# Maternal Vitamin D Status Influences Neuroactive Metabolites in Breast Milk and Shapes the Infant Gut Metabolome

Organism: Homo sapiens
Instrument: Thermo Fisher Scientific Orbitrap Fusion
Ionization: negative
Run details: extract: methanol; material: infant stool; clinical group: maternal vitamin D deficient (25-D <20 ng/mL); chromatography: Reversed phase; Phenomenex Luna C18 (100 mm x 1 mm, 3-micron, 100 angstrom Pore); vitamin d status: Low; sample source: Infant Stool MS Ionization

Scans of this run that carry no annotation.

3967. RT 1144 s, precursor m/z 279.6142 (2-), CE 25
96.9597/4% 202.0788/100% 202.1010/10% 202.1074/5% 279.6145/19%

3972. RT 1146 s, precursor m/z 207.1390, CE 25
202.0788/100% 202.1011/10% 202.1074/5% 207.1390/35%

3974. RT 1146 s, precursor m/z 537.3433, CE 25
202.0499/9% 202.0788/100% 202.1012/11%

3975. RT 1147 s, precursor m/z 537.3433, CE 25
202.0433/3% 202.0504/6% 202.0788/100% 202.1011/7% 202.1077/4% 537.3436/35%

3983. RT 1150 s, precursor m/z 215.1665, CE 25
169.1597/7% 202.0384/4% 202.0788/100% 202.1013/9% 202.1074/5% 215.1653/9%

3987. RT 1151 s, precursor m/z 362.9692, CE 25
118.9923/19% 168.9893/51% 202.0788/100% 202.0959/13% 202.1010/12% 202.1075/5% 318.9797/42% 319.9835/3%

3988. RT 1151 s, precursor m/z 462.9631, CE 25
168.9894/3% 202.0788/100% 202.1011/9% 202.1075/5% 202.8864/4% 418.9742/4%

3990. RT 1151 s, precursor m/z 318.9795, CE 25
118.9923/38% 168.9893/100% 202.0788/51% 202.1012/6% 318.9797/86%

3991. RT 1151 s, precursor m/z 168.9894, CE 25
118.0837/2% 123.0010/2% 153.0196/2% 162.1225/2% 168.9893/100%

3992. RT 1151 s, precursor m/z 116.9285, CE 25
73.0291/14% 99.0085/2% 99.9255/52% 116.9282/100%

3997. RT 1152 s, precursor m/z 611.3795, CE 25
202.0441/4% 202.0504/6% 202.0788/100% 202.1011/10% 202.1075/4% 611.3818/12%

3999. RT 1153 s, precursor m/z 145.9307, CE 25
57.0341/38% 68.9310/38% 80.9954/46% 83.0499/91% 100.9332/100% 101.0607/66%
